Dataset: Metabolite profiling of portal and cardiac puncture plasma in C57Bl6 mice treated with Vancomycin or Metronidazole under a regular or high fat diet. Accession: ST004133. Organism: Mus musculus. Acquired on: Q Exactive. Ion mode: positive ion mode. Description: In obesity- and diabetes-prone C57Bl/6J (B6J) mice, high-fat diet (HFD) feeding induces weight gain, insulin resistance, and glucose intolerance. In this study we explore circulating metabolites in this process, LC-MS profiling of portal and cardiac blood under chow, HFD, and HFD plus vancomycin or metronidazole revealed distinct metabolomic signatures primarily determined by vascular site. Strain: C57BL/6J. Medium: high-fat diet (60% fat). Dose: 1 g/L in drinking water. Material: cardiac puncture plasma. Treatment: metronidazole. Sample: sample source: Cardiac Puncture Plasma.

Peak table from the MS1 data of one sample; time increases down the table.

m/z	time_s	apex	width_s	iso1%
222.096	98	2.1e5	7	-
506.236	98	1.3e6	3	31
430.313	98	1.2e6	3	29
182.080	98	9.7e5	2	9
199.168	98	7.3e5	4	-
279.157	98	7.2e5	3	23
337.141	98	5.9e5	3	17
150.054	98	3.6e5	3	-
251.045	98	3.2e5	3	-
220.135	98	2.8e5	3	-
535.321	98	2.8e5	3	34
618.416	98	2.5e5	5	-
385.329	98	1.8e5	4	-
717.455	98	1.8e5	3	-
395.204	98	1.7e5	4	-
404.298	98	1.3e6	3	24
704.452	98	5.3e5	3	-
418.314	98	4.7e5	4	-
489.208	98	2.5e5	3	-
171.137	98	2.5e5	4	-
467.370	98	1.8e5	6	-
197.153	98	1.7e5	6	-
502.334	98	1.9e6	3	29
516.350	98	1.1e6	3	-
360.178	98	6.3e5	3	26
490.371	98	5.5e5	3	38
289.235	98	2.9e5	3	-
225.183	98	2.8e5	5	-
473.344	98	1.9e5	3	-
531.404	99	2.0e6	4	29
341.350	99	1.7e6	4	22
690.436	99	1.6e6	3	38
343.151	99	1.5e6	3	22
321.164	99	8.0e5	2	14
790.524	99	7.6e5	3	41
445.365	99	6.8e5	6	34
116.052	99	6.6e5	5	-
402.282	99	5.4e5	3	27
390.282	99	5.1e5	3	-
416.298	99	5.1e5	3	28
590.386	99	4.8e5	4	32
414.225	99	4.5e5	3	28
387.271	99	4.4e5	3	-
164.033	99	4.3e5	3	-
716.452	99	4.0e5	4	-
576.371	99	3.8e5	5	-
297.240	99	3.6e5	6	-
330.261	99	2.8e5	8	-
562.356	99	2.6e5	4	40
702.437	99	2.4e5	3	52
487.324	99	2.2e5	3	-
283.261	99	2.1e5	7	-
353.136	99	2.0e5	3	-
519.403	99	1.9e5	5	-
156.137	99	1.7e5	4	-
762.492	99	9.2e5	3	44
223.168	99	7.9e5	5	18
373.256	99	4.4e5	3	-
443.309	99	3.7e5	3	-
604.402	99	3.3e5	4	-
269.246	99	2.8e5	4	-
532.380	99	2.5e5	3	-
705.455	99	2.3e5	3	-
369.380	99	2.2e5	5	-
584.193	99	2.2e5	3	-
604.437	99	2.1e5	5	-
455.334	99	1.9e5	3	-
387.308	99	1.8e5	3	-
676.420	99	8.4e5	4	39
688.421	99	3.8e5	4	44
376.267	99	3.7e5	3	-
359.240	99	3.6e5	3	-
504.278	99	2.6e5	2	-
582.196	99	2.5e5	3	-
674.405	99	2.3e5	4	-
461.361	99	2.3e5	7	-
371.240	99	1.9e5	2	-
446.307	99	1.2e6	5	33
748.477	99	1.1e6	4	47
662.406	99	9.6e5	3	38
149.059	99	7.5e5	4	-
315.120	99	4.1e5	3	-
184.096	99	3.6e5	3	-
442.168	99	3.5e5	4	27
476.355	99	3.1e5	5	36
648.390	100	5.5e5	3	48
504.351	100	5.3e5	5	32
264.052	100	4.8e5	3	-
578.255	100	3.8e5	5	32
327.229	100	2.9e5	4	-
781.464	100	2.7e5	4	44
332.147	100	2.5e5	4	-
269.098	100	2.3e5	4	-
581.362	100	2.2e5	2	-
753.432	100	1.7e5	2	-
419.240	100	1.7e5	3	-
221.152	100	7.5e5	3	16
358.199	100	7.1e5	4	24
385.344	100	5.7e5	3	31
263.126	100	2.4e5	7	-
463.375	100	2.2e5	4	-
541.370	100	2.2e5	3	-
305.245	100	2.1e5	2	-
312.324	100	2.1e5	4	-
734.270	100	2.0e5	3	-
436.339	100	2.0e5	2	-
490.335	100	1.5e6	4	27
473.308	100	1.0e6	3	-
559.380	100	5.2e5	4	32
165.090	100	5.1e5	3	-
590.422	100	4.4e5	4	37
285.092	100	3.3e5	4	-
251.199	100	2.7e5	6	-
455.297	100	2.3e5	4	-
521.418	100	2.2e5	5	-
476.319	101	1.8e6	5	27
666.613	101	1.1e6	3	39
692.619	101	6.6e5	3	21
147.116	101	3.2e5	3	-
567.346	101	2.9e5	2	-
163.147	101	1.9e5	3	-
81.069	101	1.7e5	4	-
576.406	101	2.7e6	4	34
223.987	101	6.3e5	5	-
545.366	101	6.2e5	4	-
161.132	101	5.0e5	3	-
634.374	101	4.9e5	3	44
243.209	101	3.1e5	3	-
527.354	101	3.0e5	4	39
614.239	101	2.3e5	5	-
203.178	101	2.0e5	2	-
219.209	101	2.0e5	3	-
562.391	101	2.1e6	4	32
459.292	101	1.3e6	3	-
467.259	101	1.1e6	3	28
502.241	101	8.5e5	4	28
175.147	101	5.0e5	3	-
734.462	101	4.6e5	4	39
135.116	101	4.4e5	3	-
354.261	101	3.7e5	4	-
720.446	101	3.5e5	4	45
149.132	101	2.8e5	4	-
92.336	101	2.4e5	3	-
257.224	101	2.1e5	2	-
383.364	101	1.8e5	2	-
137.132	101	1.7e5	5	-
441.282	101	2.7e5	4	-
301.214	101	2.4e5	5	-
432.292	101	2.3e5	8	-
492.191	101	1.8e5	4	-
432.265	102	4.7e5	2	-
413.214	102	3.2e5	8	-
639.402	102	3.0e5	4	-
648.549	102	2.0e5	3	-
373.271	102	1.2e6	3	33
453.243	102	2.7e5	3	-
490.194	102	2.6e5	5	-
706.430	102	2.3e5	6	-
692.415	102	2.1e5	4	-
391.282	102	2.2e6	3	27
634.447	102	1.5e6	4	36
334.220	102	9.1e5	5	-
362.251	102	3.3e5	6	-
606.344	102	2.4e5	4	-
629.509	102	1.9e5	2	-
488.319	102	1.5e6	5	27
499.323	102	1.3e6	3	26
413.250	102	9.5e5	4	26
313.319	102	8.6e5	5	22
620.359	102	5.0e5	4	32
325.250	102	4.1e5	2	-
355.261	102	3.0e5	3	-
335.234	102	2.8e5	2	-
394.223	102	2.3e5	4	-
180.101	102	2.2e5	3	-
418.219	102	2.2e5	5	-
517.334	103	1.9e6	4	-
474.303	103	1.3e6	5	28
418.250	103	1.0e6	2	-
317.193	103	8.2e5	5	19
539.316	103	6.4e5	4	33
449.146	103	5.2e5	4	28
620.431	103	4.1e5	4	50
418.276	103	4.0e5	7	-
546.361	103	3.9e5	6	43
271.203	103	2.7e5	2	-
515.345	103	2.3e5	4	-
345.261	103	1.9e5	3	-
236.220	103	1.8e5	2	-
399.235	103	1.6e6	3	21
458.271	103	9.9e5	2	27
646.535	103	9.3e5	3	51
448.324	103	6.3e5	5	41
345.224	103	4.1e5	5	-
478.202	103	2.7e5	4	-
678.399	103	2.5e5	3	-
219.194	103	2.4e5	4	-
611.497	103	2.4e5	2	47
439.227	103	5.8e5	3	29
331.245	103	4.7e5	4	-
